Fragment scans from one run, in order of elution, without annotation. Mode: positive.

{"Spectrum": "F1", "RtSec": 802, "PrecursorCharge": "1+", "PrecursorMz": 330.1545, "ms2": [[186.065, 100.0], [268.328, 37.5], [145.123, 32.8], [270.325, 29.7], [311.212, 24.3], [312.208, 24.1], [207.147, 22.5], [258.154, 18.2], [269.318, 13.3], [272.196, 11.0], [313.102, 10.5], [255.284, 10.4], [273.083, 10.0], [238.275, 8.7], [321.929, 7.0], [294.086, 6.2], [187.179, 5.8], [287.164, 5.5], [271.252, 4.7], [316.212, 4.4], [286.108, 4.3], [283.198, 4.2]]}

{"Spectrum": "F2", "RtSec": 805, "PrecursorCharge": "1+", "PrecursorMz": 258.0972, "ms2": [[241.095, 100.0], [198.047, 75.8], [198.938, 56.5], [258.096, 50.7], [201.058, 49.5], [239.986, 36.4], [216.956, 34.9], [186.165, 24.0], [158.207, 20.4], [199.951, 20.3], [168.134, 17.8], [216.134, 15.2], [128.890, 13.6], [222.051, 12.5], [223.281, 8.6], [95.071, 8.6], [57.007, 8.5], [210.186, 8.2], [181.956, 6.1], [103.089, 6.0], [219.799, 5.6], [85.100, 5.6]]}

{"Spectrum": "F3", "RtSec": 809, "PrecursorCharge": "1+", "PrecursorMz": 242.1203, "ms2": [[182.065, 100.0], [224.145, 40.2], [183.163, 36.4], [225.169, 34.7], [200.108, 30.2], [180.988, 16.9], [113.146, 8.4], [112.073, 8.3], [213.909, 7.2], [170.125, 6.7], [196.141, 6.2], [206.067, 5.5], [139.057, 4.9], [162.955, 4.9], [169.140, 4.6], [130.137, 4.3], [58.023, 3.5], [86.105, 3.4], [85.045, 3.3]]}

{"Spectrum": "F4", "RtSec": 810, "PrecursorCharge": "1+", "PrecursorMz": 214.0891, "ms2": [[196.151, 100.0], [158.123, 87.1], [197.150, 80.7], [99.029, 48.2], [88.004, 23.3], [85.078, 20.3], [186.084, 18.6], [114.107, 18.4], [156.123, 17.8], [157.115, 16.7], [173.153, 15.2], [161.177, 13.9], [177.198, 13.7], [170.021, 13.1], [124.963, 12.5], [147.851, 11.9], [123.136, 11.4], [97.099, 11.3], [135.110, 11.3], [169.162, 8.8], [84.102, 8.5], [199.781, 7.6]]}

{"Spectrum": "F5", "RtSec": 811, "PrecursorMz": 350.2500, "ms2": [[171.092, 100.0], [218.115, 91.2], [144.122, 6.4], [143.133, 5.8], [115.120, 4.9], [86.089, 3.6], [332.405, 3.2]]}

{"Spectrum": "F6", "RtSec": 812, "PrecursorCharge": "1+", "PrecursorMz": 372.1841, "ms2": [[354.330, 100.0], [355.231, 83.7], [312.310, 59.7], [186.127, 52.8], [356.152, 39.7], [353.339, 37.5], [336.061, 37.5], [283.345, 33.7], [337.053, 29.5], [187.172, 21.4], [259.198, 17.7], [315.271, 17.4], [254.948, 17.1], [269.281, 13.7], [327.062, 13.0], [241.224, 12.5], [106.090, 12.1], [304.031, 12.1], [257.195, 10.9], [244.205, 10.5], [146.978, 10.2], [311.302, 10.1]]}

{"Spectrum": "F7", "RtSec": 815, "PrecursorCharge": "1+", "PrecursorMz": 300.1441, "ms2": [[283.320, 100.0], [282.211, 91.7], [240.166, 32.4], [257.984, 27.8], [241.095, 20.3], [233.101, 18.3], [264.080, 15.7], [272.036, 12.3], [168.159, 11.9], [176.122, 11.6], [270.710, 11.5], [207.162, 10.5], [242.115, 9.5], [97.062, 9.2], [219.223, 8.6], [253.940, 6.9], [212.188, 5.2], [245.102, 4.6], [185.012, 3.9], [121.161, 3.6], [215.092, 3.2]]}

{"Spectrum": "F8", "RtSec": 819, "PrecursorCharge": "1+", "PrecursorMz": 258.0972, "ms2": [[240.209, 100.0], [241.232, 62.1], [198.207, 38.1], [199.919, 25.6], [213.047, 24.3], [191.034, 20.6], [186.122, 20.0], [201.052, 15.3], [216.142, 14.9], [230.245, 13.1], [246.169, 11.1], [232.928, 10.3], [155.058, 9.2], [216.958, 9.1], [212.241, 8.4], [183.020, 8.3], [199.129, 8.2], [190.087, 7.4], [158.029, 7.1], [147.097, 6.8], [118.088, 6.7], [187.240, 6.7]]}

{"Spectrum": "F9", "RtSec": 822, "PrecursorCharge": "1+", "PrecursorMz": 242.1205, "ms2": [[182.051, 100.0], [196.190, 66.6], [224.201, 64.8], [225.233, 59.1], [183.150, 28.3], [184.157, 26.6], [181.076, 25.0], [160.155, 19.2], [168.204, 16.9], [198.013, 15.9], [140.110, 14.0], [166.075, 13.0], [204.082, 12.7], [214.097, 12.4], [165.107, 12.0], [223.139, 11.6], [222.090, 11.0], [206.227, 9.6], [194.100, 6.8], [101.135, 5.1], [239.247, 4.6], [80.959, 4.5]]}

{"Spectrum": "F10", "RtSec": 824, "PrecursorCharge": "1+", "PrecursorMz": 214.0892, "ms2": [[196.183, 100.0], [197.151, 70.1], [158.013, 32.3], [154.101, 31.9], [172.158, 29.4], [71.996, 15.5], [178.208, 5.9], [112.128, 5.6], [157.109, 5.3], [57.946, 5.0]]}

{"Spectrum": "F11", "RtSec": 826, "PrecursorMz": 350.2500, "ms2": [[171.068, 100.0], [218.125, 93.1], [143.037, 5.2], [144.085, 4.8], [115.122, 3.7], [332.198, 3.4]]}

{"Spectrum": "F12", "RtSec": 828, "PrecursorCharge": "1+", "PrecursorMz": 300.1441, "ms2": [[282.283, 100.0], [283.253, 88.3], [239.988, 15.7], [240.980, 13.4], [258.002, 12.9], [216.079, 11.4], [272.198, 11.2], [108.093, 11.2], [226.100, 7.1], [261.984, 7.0], [185.958, 6.9], [194.222, 6.5], [265.218, 5.4], [224.854, 5.0], [269.927, 4.5], [179.223, 4.3], [151.010, 4.1], [158.002, 3.9], [135.978, 3.5], [161.151, 3.3], [259.075, 3.3], [109.006, 3.1]]}

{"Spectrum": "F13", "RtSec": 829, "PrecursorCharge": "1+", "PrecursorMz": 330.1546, "ms2": [[186.019, 100.0], [145.169, 35.9], [270.223, 28.9], [258.213, 26.8], [311.374, 23.9], [312.294, 23.0], [313.192, 21.0], [207.216, 19.9], [272.067, 18.5], [256.230, 12.5], [187.104, 6.8], [201.195, 4.7], [286.149, 4.6], [288.930, 4.5], [238.198, 4.0], [284.017, 4.0], [130.110, 4.0], [106.075, 3.7], [262.249, 3.7], [146.104, 3.5], [103.042, 3.2], [233.104, 3.1]]}

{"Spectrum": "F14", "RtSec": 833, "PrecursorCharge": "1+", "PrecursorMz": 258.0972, "ms2": [[240.245, 100.0], [198.179, 38.1], [215.212, 31.0], [229.876, 30.3], [201.234, 24.8], [199.133, 24.4], [215.934, 23.0], [190.185, 15.7], [212.225, 15.4], [145.981, 14.2], [200.069, 13.8], [182.225, 11.9], [129.081, 11.5], [165.186, 11.5], [223.127, 10.7], [106.080, 9.3], [216.838, 8.9], [239.176, 8.1], [137.125, 7.2], [147.094, 6.6], [158.096, 6.5], [179.181, 5.7]]}

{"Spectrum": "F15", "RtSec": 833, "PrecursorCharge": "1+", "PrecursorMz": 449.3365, "ms2": [[149.023, 100.0], [136.938, 61.6], [103.922, 58.7], [390.952, 54.2], [182.112, 51.5], [115.857, 50.5]]}

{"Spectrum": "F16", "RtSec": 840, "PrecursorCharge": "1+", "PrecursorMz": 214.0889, "ms2": [[196.171, 100.0], [197.235, 86.6], [158.065, 36.1], [140.947, 27.4], [168.117, 26.2], [173.104, 21.1], [177.137, 20.4], [169.085, 20.2], [113.060, 17.7], [86.123, 15.2], [126.101, 15.1], [174.151, 11.9], [157.070, 11.5], [185.168, 8.5], [178.169, 6.7], [152.913, 5.6], [179.190, 5.6], [106.081, 4.1]]}

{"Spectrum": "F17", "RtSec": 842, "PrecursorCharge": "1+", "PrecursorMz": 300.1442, "ms2": [[283.130, 100.0], [282.224, 64.5], [281.297, 22.4], [240.061, 14.2], [242.994, 12.3], [242.078, 11.9], [209.933, 10.8], [214.896, 7.6], [195.205, 6.4], [213.133, 6.3], [236.167, 6.2], [205.261, 6.1], [257.946, 5.1], [223.069, 4.8], [245.012, 4.5], [241.081, 3.4]]}

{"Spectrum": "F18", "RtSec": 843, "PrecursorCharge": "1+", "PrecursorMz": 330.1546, "ms2": [[186.036, 100.0], [145.118, 38.4], [311.330, 33.3], [258.101, 26.0], [312.269, 24.4], [272.250, 23.5], [270.221, 22.9], [207.143, 22.4], [268.279, 18.4], [255.251, 12.5], [313.121, 10.5], [285.266, 5.6], [183.038, 5.6], [244.118, 4.9], [262.186, 4.7], [294.056, 4.5], [254.046, 4.5], [261.240, 4.3], [295.154, 4.2], [270.896, 3.9], [274.155, 3.8], [256.208, 3.7]]}

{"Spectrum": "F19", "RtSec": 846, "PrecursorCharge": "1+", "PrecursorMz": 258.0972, "ms2": [[241.218, 100.0], [240.278, 73.3], [172.831, 39.4], [199.043, 33.0], [109.049, 23.6], [104.136, 19.3], [199.999, 17.9], [216.915, 16.6], [216.120, 15.5], [198.095, 15.3], [212.130, 13.6], [186.139, 12.9], [211.199, 11.5], [214.235, 10.6], [168.058, 10.5], [196.922, 10.3], [202.229, 9.2], [59.063, 7.7], [201.136, 7.7], [112.146, 7.3], [105.966, 7.2], [205.148, 7.0]]}

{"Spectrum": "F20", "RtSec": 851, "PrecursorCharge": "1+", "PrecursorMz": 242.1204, "ms2": [[224.142, 100.0], [182.073, 89.8], [224.945, 42.7], [184.221, 19.8], [170.091, 19.3], [165.119, 15.8], [183.232, 15.8], [142.078, 11.6], [164.200, 9.1], [206.222, 9.0], [122.039, 8.0], [218.934, 7.4], [185.000, 7.0], [129.137, 6.7], [181.171, 6.1], [156.045, 5.2], [154.203, 5.0], [207.225, 4.6], [214.193, 4.5], [59.915, 4.2], [179.114, 3.2], [168.029, 3.0]]}

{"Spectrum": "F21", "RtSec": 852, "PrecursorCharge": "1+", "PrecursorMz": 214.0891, "ms2": [[196.139, 100.0], [157.977, 76.2], [197.105, 34.5], [186.153, 30.0], [167.813, 25.3], [156.127, 18.8], [177.003, 17.2], [171.161, 16.0], [88.014, 13.5], [101.054, 11.1], [98.121, 10.9], [139.143, 7.8], [153.975, 7.5], [177.964, 6.9], [116.018, 6.1], [114.047, 3.9]]}

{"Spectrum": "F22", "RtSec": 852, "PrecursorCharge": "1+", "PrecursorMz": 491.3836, "ms2": [[371.162, 100.0], [164.921, 62.2], [270.243, 29.2], [357.147, 24.9], [381.183, 18.6], [474.198, 18.2], [372.165, 17.7], [96.049, 7.8], [455.221, 7.8], [115.087, 7.6], [234.876, 7.0], [235.053, 6.8], [199.809, 6.4], [256.105, 6.4], [165.047, 6.3], [123.114, 6.1], [126.110, 6.0], [232.196, 5.8]]}

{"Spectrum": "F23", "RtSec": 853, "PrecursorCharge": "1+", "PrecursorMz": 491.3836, "ms2": [[473.285, 100.0], [455.084, 90.7], [371.165, 60.7], [433.082, 56.9], [482.759, 55.0], [270.304, 33.8], [431.016, 30.4], [456.070, 27.8], [432.465, 24.1], [373.122, 23.4], [464.216, 20.2], [474.455, 18.0], [463.283, 17.6], [483.547, 13.5], [406.332, 13.4], [433.961, 12.1], [375.099, 11.7], [345.211, 10.9], [374.049, 9.0], [237.268, 8.8], [418.223, 8.7], [376.006, 8.5]]}

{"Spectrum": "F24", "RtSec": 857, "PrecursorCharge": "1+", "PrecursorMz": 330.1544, "ms2": [[186.049, 100.0], [268.272, 37.4], [145.087, 25.3], [312.335, 23.8], [207.211, 23.3], [255.217, 15.4], [269.274, 14.2], [311.264, 14.0], [258.152, 11.9], [313.149, 10.9], [238.249, 10.9], [272.179, 10.8], [237.232, 9.8], [254.024, 8.5], [256.296, 7.5], [187.158, 7.5], [130.113, 5.9], [227.069, 5.6], [215.189, 4.8], [135.150, 4.3], [273.042, 4.2], [301.274, 4.0]]}

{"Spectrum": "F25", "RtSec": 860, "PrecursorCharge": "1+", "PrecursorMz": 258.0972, "ms2": [[241.162, 100.0], [240.162, 85.6], [198.082, 37.6], [212.097, 25.6], [194.092, 24.5], [220.116, 22.9], [216.181, 19.4], [199.999, 16.8], [239.299, 16.2], [197.039, 14.0], [229.171, 13.7], [184.143, 13.7], [94.962, 12.4], [213.220, 12.2], [172.088, 10.4], [215.065, 9.1], [211.115, 8.7], [119.109, 8.6], [221.034, 7.4], [228.278, 6.5], [222.259, 5.6], [223.175, 5.5]]}

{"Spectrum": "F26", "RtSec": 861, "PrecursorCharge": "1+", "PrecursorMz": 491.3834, "ms2": [[371.162, 100.0], [164.921, 71.1], [474.199, 26.2], [357.146, 26.1], [270.244, 24.3], [372.167, 19.7], [491.382, 18.3], [462.159, 11.6], [382.151, 8.7], [133.085, 8.0], [294.691, 7.7], [475.998, 7.5], [209.129, 7.2], [340.350, 7.0], [193.016, 6.9], [338.855, 6.7], [331.375, 6.4]]}

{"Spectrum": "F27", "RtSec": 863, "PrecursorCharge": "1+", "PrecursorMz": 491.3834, "ms2": [[473.272, 100.0], [455.292, 70.1], [482.794, 69.7], [431.045, 59.0], [371.227, 43.8], [373.200, 43.7], [474.249, 40.0], [433.133, 39.3], [433.916, 38.9], [375.054, 36.9], [270.312, 36.8], [483.442, 35.3], [456.367, 32.3], [372.414, 25.1], [454.554, 20.2], [432.039, 17.7], [485.345, 15.4], [283.215, 15.1], [403.275, 15.1], [423.061, 13.8], [475.181, 13.1], [376.057, 12.5]]}

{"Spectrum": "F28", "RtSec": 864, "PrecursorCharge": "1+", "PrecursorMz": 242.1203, "ms2": [[182.123, 100.0], [224.218, 54.6], [199.955, 28.7], [225.280, 19.4], [183.142, 12.0], [168.097, 11.5], [181.110, 10.9], [214.088, 10.6], [165.045, 9.7], [81.015, 7.3], [143.096, 7.1], [140.041, 7.0], [186.051, 5.7], [206.988, 5.2], [160.080, 5.0], [188.087, 3.3], [163.086, 3.0]]}

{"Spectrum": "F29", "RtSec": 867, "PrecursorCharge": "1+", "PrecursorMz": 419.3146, "ms2": [[275.145, 100.0], [127.075, 45.1], [149.019, 43.4], [293.142, 23.2], [85.078, 15.0], [71.087, 6.0], [141.154, 5.7], [274.181, 5.5], [261.069, 5.1], [289.204, 4.9], [113.091, 4.3], [401.335, 4.2]]}

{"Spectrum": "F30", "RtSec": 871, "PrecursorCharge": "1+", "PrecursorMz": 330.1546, "ms2": [[186.100, 100.0], [312.239, 57.6], [270.223, 54.0], [258.214, 31.8], [313.188, 30.6], [207.123, 20.7], [311.234, 14.9], [271.168, 10.7], [272.260, 9.5], [215.109, 8.8], [320.936, 8.8], [294.032, 6.3], [288.898, 5.9], [240.977, 5.0], [199.072, 4.3], [274.195, 4.2], [256.309, 4.1], [182.191, 4.1], [254.262, 3.9], [187.117, 3.8], [147.930, 3.7], [229.248, 3.4]]}

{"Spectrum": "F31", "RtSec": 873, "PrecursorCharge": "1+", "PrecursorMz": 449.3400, "ms2": [[149.023, 100.0], [150.027, 64.6], [151.029, 33.8], [164.921, 25.6], [161.153, 22.4], [267.029, 21.5]]}

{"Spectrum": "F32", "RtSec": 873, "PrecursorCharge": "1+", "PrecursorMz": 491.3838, "ms2": [[371.163, 100.0], [164.920, 55.6], [270.243, 27.2], [357.146, 24.1], [474.198, 20.9], [372.165, 15.2], [462.163, 12.7], [339.904, 10.2], [282.243, 9.5], [133.088, 8.4], [466.498, 8.4]]}

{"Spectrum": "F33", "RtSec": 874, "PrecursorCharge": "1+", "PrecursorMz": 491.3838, "ms2": [[455.225, 100.0], [473.188, 84.6], [474.285, 70.2], [482.967, 67.2], [430.907, 52.8], [270.281, 35.1], [446.828, 34.4], [432.813, 32.6], [457.239, 28.0], [371.237, 27.2], [431.717, 26.2], [373.235, 23.4], [456.149, 19.9], [463.490, 17.7], [462.004, 16.9], [423.259, 16.0], [374.047, 14.4], [453.074, 13.4], [407.015, 11.6], [365.382, 11.5], [357.152, 11.3], [449.469, 11.0]]}

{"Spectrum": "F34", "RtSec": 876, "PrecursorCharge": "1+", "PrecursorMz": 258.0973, "ms2": [[240.243, 100.0], [241.246, 56.5], [197.125, 31.9], [198.162, 19.9], [109.119, 19.3], [217.014, 18.4], [222.137, 17.5], [216.171, 16.8], [96.917, 15.8], [183.221, 14.5], [199.004, 11.9], [239.133, 11.5], [200.053, 10.3], [182.215, 9.1], [213.197, 8.7], [170.174, 8.5], [124.100, 7.2], [126.089, 7.0], [74.021, 6.5], [195.211, 6.4], [186.175, 5.6], [153.177, 4.7]]}

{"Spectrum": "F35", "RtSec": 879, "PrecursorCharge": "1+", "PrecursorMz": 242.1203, "ms2": [[181.982, 100.0], [224.213, 89.6], [200.078, 41.4], [183.048, 30.6], [213.961, 28.6], [225.160, 27.6], [169.082, 19.8], [121.089, 8.9], [153.117, 7.6], [184.085, 6.7], [149.055, 6.7], [109.112, 6.1], [170.029, 5.6], [99.089, 4.8], [113.118, 4.8], [223.106, 4.7], [124.081, 4.4], [184.881, 4.3], [141.007, 4.1], [101.135, 3.9], [195.037, 3.7], [165.207, 3.5]]}

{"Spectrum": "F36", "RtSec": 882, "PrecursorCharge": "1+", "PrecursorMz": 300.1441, "ms2": [[282.221, 100.0], [283.244, 85.9], [225.074, 33.3], [242.110, 30.2], [269.089, 25.0], [272.130, 24.0], [201.188, 23.4], [137.112, 21.1], [182.036, 16.4], [258.293, 15.8], [215.099, 14.7], [168.159, 11.8], [243.077, 11.5], [240.044, 10.5], [199.012, 9.4], [240.787, 9.0], [130.127, 6.3], [271.055, 4.6]]}

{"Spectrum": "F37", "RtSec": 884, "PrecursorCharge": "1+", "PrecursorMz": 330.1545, "ms2": [[330.158, 100.0], [186.077, 36.4], [270.205, 10.3], [312.351, 8.3], [145.176, 7.5], [258.027, 7.3], [238.287, 4.4], [256.262, 4.1], [157.012, 3.5], [270.976, 3.1], [313.184, 3.0], [269.270, 2.8], [272.127, 2.4], [294.164, 2.3], [177.167, 1.9], [258.827, 1.9], [214.080, 1.8], [243.109, 1.5], [299.199, 1.4], [231.084, 1.3], [295.102, 1.3], [274.175, 1.3]]}

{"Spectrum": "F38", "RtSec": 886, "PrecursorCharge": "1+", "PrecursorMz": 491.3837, "ms2": [[455.257, 100.0], [473.302, 74.3], [433.195, 63.7], [482.780, 53.3], [474.333, 47.0], [371.052, 41.7], [373.279, 34.5], [431.141, 31.6], [432.132, 29.0], [423.060, 18.0], [483.519, 17.1], [417.322, 16.8], [283.247, 16.4], [376.104, 15.8], [456.283, 14.4], [375.162, 14.3], [464.338, 14.1], [447.443, 12.7], [164.883, 11.9], [403.101, 11.8], [434.181, 11.7], [213.151, 10.8]]}

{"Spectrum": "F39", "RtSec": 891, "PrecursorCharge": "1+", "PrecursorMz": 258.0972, "ms2": [[240.209, 100.0], [241.133, 64.7], [230.292, 39.5], [239.240, 23.3], [222.032, 22.6], [216.203, 18.1], [185.921, 14.0], [127.040, 12.2], [159.997, 12.1], [220.004, 11.1], [201.174, 10.5], [199.001, 10.4], [146.099, 10.1], [140.913, 9.0], [200.037, 8.8], [234.846, 7.8], [241.741, 7.1], [82.100, 7.1], [202.252, 6.9], [223.016, 6.9], [198.121, 6.9], [197.084, 6.9]]}

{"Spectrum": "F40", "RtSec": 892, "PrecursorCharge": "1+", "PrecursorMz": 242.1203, "ms2": [[182.078, 100.0], [183.031, 57.1], [224.157, 46.0], [200.189, 38.5], [138.123, 13.0], [196.155, 12.3], [135.020, 11.3], [184.232, 10.4], [59.085, 9.3], [225.116, 8.4], [206.173, 7.8], [155.096, 6.0], [100.137, 5.9], [170.091, 5.7], [233.170, 5.6], [130.086, 5.0], [125.162, 3.7], [165.084, 3.1]]}

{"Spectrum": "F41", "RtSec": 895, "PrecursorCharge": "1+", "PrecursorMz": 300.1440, "ms2": [[283.145, 100.0], [282.173, 27.8], [244.183, 18.6], [240.258, 16.4], [258.189, 16.1], [225.226, 8.9], [241.948, 8.8], [231.924, 8.7], [264.287, 8.2], [106.111, 6.7], [255.131, 6.7], [214.119, 6.4], [203.090, 5.6], [139.094, 5.3], [179.101, 5.2], [214.837, 4.3], [257.038, 4.0], [245.041, 3.9], [254.212, 3.8], [252.965, 3.7], [212.069, 3.4]]}

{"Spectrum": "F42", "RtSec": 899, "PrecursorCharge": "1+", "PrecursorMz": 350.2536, "ms2": [[171.069, 100.0], [218.134, 90.2], [143.059, 6.0], [144.087, 5.9], [115.099, 4.2], [332.064, 4.1]]}

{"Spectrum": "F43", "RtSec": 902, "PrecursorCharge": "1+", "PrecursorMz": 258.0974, "ms2": [[240.065, 100.0], [241.107, 72.8], [185.984, 25.2], [200.977, 23.9], [198.067, 20.0], [216.973, 19.8], [97.067, 13.2], [212.154, 13.0], [151.164, 9.9], [170.221, 9.2], [199.891, 8.6], [109.126, 8.2], [185.091, 7.9], [198.895, 7.1], [143.128, 6.3], [129.095, 5.2], [237.965, 5.2], [211.134, 4.6], [230.278, 4.5], [178.231, 3.4]]}

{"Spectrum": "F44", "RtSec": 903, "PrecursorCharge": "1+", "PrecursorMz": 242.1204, "ms2": [[182.147, 100.0], [224.155, 60.3], [225.141, 27.2], [200.136, 25.1], [214.129, 23.4], [170.152, 22.3], [196.173, 17.7], [184.181, 14.2], [164.978, 13.1], [206.248, 10.4], [160.187, 9.5], [126.956, 7.9], [199.088, 5.4], [197.866, 5.1], [150.110, 4.4], [166.095, 4.2], [167.137, 4.1], [106.058, 3.9], [123.062, 3.5]]}

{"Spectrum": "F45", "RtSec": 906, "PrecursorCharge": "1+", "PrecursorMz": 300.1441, "ms2": [[282.216, 100.0], [283.224, 58.7], [241.947, 39.8], [264.211, 26.5], [254.209, 26.1], [240.098, 19.2], [259.024, 10.1], [256.095, 10.0], [191.138, 9.8], [258.089, 8.3], [225.187, 5.8], [269.302, 5.2], [180.135, 4.0], [271.949, 4.0], [240.997, 3.5], [157.182, 3.5], [268.278, 3.4]]}

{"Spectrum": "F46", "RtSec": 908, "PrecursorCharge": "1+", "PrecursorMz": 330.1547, "ms2": [[186.034, 100.0], [270.303, 40.0], [312.367, 31.2], [268.313, 29.7], [313.200, 23.3], [258.180, 23.3], [311.333, 21.2], [207.150, 18.1], [238.194, 16.0], [272.145, 15.1], [255.171, 13.7], [237.221, 11.7], [256.135, 11.3], [254.134, 8.3], [170.970, 8.0], [72.920, 6.5], [293.834, 6.2], [272.906, 5.0], [185.228, 5.0], [284.986, 4.8], [229.248, 4.4], [287.257, 4.1]]}

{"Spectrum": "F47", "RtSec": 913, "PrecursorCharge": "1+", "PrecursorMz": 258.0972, "ms2": [[240.248, 100.0], [241.085, 81.3], [199.879, 33.8], [198.102, 24.1], [186.124, 22.4], [89.098, 20.2], [216.102, 19.3], [216.901, 16.2], [143.095, 11.6], [214.095, 11.5], [103.107, 9.8], [110.097, 9.7], [106.137, 9.5], [197.017, 8.6], [237.193, 8.3], [202.122, 7.1], [180.113, 6.6], [136.120, 6.4], [131.045, 5.3], [219.980, 4.5], [168.203, 4.3], [99.120, 4.0]]}

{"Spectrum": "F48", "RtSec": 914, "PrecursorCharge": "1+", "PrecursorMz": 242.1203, "ms2": [[224.144, 100.0], [182.080, 95.9], [200.210, 53.6], [183.215, 38.8], [225.222, 38.4], [214.189, 12.9], [156.190, 10.4], [56.932, 9.0], [206.212, 8.8], [81.019, 8.6], [196.252, 6.4], [140.095, 6.0], [198.255, 5.6], [207.048, 5.0], [109.043, 4.8], [154.097, 4.4], [201.007, 3.9], [111.099, 3.9], [175.006, 3.5], [121.093, 3.3]]}

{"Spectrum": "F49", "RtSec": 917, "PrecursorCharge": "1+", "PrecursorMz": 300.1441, "ms2": [[283.214, 100.0], [282.236, 56.5], [259.025, 19.8], [240.923, 15.3], [264.249, 14.8], [257.049, 14.3], [265.178, 10.7], [239.201, 8.3], [211.030, 7.0], [218.098, 5.7], [168.014, 5.0], [225.866, 4.7], [156.948, 4.5], [272.254, 4.3], [199.014, 4.1], [240.140, 3.3]]}

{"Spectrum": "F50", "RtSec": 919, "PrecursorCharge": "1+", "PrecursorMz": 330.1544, "ms2": [[185.987, 100.0], [270.278, 57.2], [312.200, 34.3], [145.120, 33.7], [268.260, 32.8], [258.069, 17.6], [272.941, 15.8], [207.173, 15.5], [271.954, 14.8], [238.144, 12.2], [294.043, 12.0], [313.087, 11.9], [171.075, 10.9], [130.089, 9.9], [149.049, 8.3], [269.216, 6.3], [284.252, 6.2], [188.138, 5.0], [73.005, 4.5], [255.250, 4.1], [292.796, 3.9], [213.177, 3.2]]}

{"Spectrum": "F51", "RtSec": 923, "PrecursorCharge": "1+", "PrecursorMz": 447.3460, "ms2": [[141.116, 100.0], [290.115, 95.8], [142.105, 54.4], [289.140, 52.1], [308.154, 38.8], [85.067, 37.8], [99.085, 30.0], [307.107, 23.4], [86.097, 11.5], [100.045, 9.1], [149.009, 4.6], [150.094, 3.8]]}

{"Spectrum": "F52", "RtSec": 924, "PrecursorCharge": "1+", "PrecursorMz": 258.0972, "ms2": [[241.190, 100.0], [240.302, 44.0], [198.188, 43.3], [201.192, 32.3], [198.840, 25.6], [216.094, 18.5], [199.966, 13.8], [170.161, 11.8], [95.096, 8.5], [223.000, 8.4], [221.012, 6.3], [132.099, 6.2], [122.960, 6.2], [202.137, 5.9], [183.140, 5.8], [151.959, 5.6], [196.196, 5.5], [103.084, 5.2], [155.119, 4.9], [109.072, 4.6], [214.008, 4.4], [140.110, 3.7]]}

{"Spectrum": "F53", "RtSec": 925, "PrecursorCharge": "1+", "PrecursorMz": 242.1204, "ms2": [[182.177, 100.0], [225.135, 77.1], [224.259, 73.3], [183.233, 50.8], [200.138, 47.4], [170.059, 19.5], [196.172, 17.2], [111.041, 12.5], [211.197, 11.2], [121.100, 9.1], [214.255, 8.0], [125.827, 7.7], [223.281, 7.7], [106.144, 5.4], [178.154, 4.6], [181.017, 3.1]]}

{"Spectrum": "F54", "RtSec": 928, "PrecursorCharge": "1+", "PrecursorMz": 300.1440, "ms2": [[282.242, 100.0], [283.215, 89.5], [226.278, 41.1], [139.084, 20.2], [214.957, 16.4], [112.844, 13.3], [241.907, 13.0], [240.918, 11.0], [254.262, 9.2], [263.984, 9.0], [240.251, 8.3], [183.103, 7.7], [271.153, 7.4], [216.006, 7.0], [220.138, 5.7], [199.001, 5.6], [255.309, 5.4], [148.176, 4.8], [96.110, 4.3], [92.114, 4.2], [228.887, 4.0], [77.085, 3.0]]}

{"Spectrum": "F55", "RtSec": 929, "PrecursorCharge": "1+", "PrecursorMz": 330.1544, "ms2": [[186.057, 100.0], [268.297, 33.8], [270.206, 33.6], [313.144, 29.5], [145.167, 25.7], [207.127, 24.5], [258.218, 20.9], [312.168, 19.4], [272.001, 15.7], [187.157, 9.6], [311.269, 9.1], [256.141, 8.2], [130.154, 7.1], [294.320, 6.6], [270.958, 6.0], [295.268, 5.3], [215.178, 4.5], [244.916, 3.6], [73.108, 3.6], [148.082, 3.6], [255.197, 3.3], [262.061, 3.2]]}

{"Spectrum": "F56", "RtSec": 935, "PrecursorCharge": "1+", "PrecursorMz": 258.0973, "ms2": [[241.248, 100.0], [240.250, 43.0], [183.176, 38.6], [200.024, 31.8], [190.246, 21.7], [198.074, 20.2], [198.923, 19.7], [186.195, 15.9], [214.111, 14.1], [187.122, 10.7], [98.926, 9.6], [220.052, 9.2], [238.192, 8.3], [179.114, 7.7], [131.121, 7.1], [225.024, 6.8], [211.014, 6.6], [157.907, 6.5], [222.062, 6.4], [181.194, 6.1], [223.179, 5.3], [81.092, 5.3]]}

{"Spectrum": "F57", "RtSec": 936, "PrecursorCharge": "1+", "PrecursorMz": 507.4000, "ms2": [[489.320, 100.0], [448.348, 78.2], [498.754, 64.5], [252.974, 42.4], [395.188, 41.2], [447.005, 39.8], [224.940, 39.0], [471.124, 37.1], [490.226, 35.0], [449.401, 34.6], [462.360, 27.2], [477.238, 26.2], [271.051, 18.6], [463.205, 16.0], [422.727, 15.6], [242.982, 15.4], [471.871, 15.2], [389.008, 11.8], [223.095, 10.9], [450.080, 10.8], [387.070, 10.8], [469.025, 10.7]]}

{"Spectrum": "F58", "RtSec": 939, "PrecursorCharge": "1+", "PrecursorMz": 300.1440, "ms2": [[283.189, 100.0], [282.040, 41.1], [259.066, 20.5], [242.257, 20.5], [281.322, 20.3], [106.079, 18.4], [243.119, 16.0], [272.246, 14.0], [199.118, 10.0], [258.174, 9.5], [283.864, 9.0], [232.140, 8.6], [237.255, 7.1], [254.212, 4.0], [257.038, 3.6], [212.120, 3.6], [165.140, 3.4], [188.938, 3.3], [219.057, 3.1]]}

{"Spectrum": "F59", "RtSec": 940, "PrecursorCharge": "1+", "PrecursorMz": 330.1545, "ms2": [[186.079, 100.0], [270.255, 42.7], [312.222, 31.0], [207.077, 24.0], [258.128, 23.7], [268.330, 21.0], [272.255, 19.4], [313.263, 19.1], [255.237, 14.9], [311.311, 13.9], [238.282, 13.6], [271.200, 12.4], [256.275, 10.9], [269.294, 10.9], [237.226, 6.5], [187.095, 6.3], [294.092, 6.2], [201.164, 6.0], [283.233, 6.0], [213.180, 5.8], [300.288, 5.6], [227.252, 4.0]]}

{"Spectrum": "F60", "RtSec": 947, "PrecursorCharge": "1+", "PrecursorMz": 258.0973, "ms2": [[241.143, 100.0], [240.158, 93.2], [183.214, 44.4], [198.153, 41.2], [186.104, 29.6], [201.240, 27.4], [200.036, 19.7], [97.091, 17.3], [184.176, 16.1], [159.092, 13.8], [198.896, 13.4], [187.239, 12.9], [239.291, 12.8], [95.095, 11.5], [223.154, 11.0], [182.092, 10.9], [217.239, 9.2], [164.175, 9.2], [160.006, 8.6], [165.133, 8.2], [170.130, 8.0], [125.926, 6.1]]}

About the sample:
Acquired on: LTQ Velos ETD
This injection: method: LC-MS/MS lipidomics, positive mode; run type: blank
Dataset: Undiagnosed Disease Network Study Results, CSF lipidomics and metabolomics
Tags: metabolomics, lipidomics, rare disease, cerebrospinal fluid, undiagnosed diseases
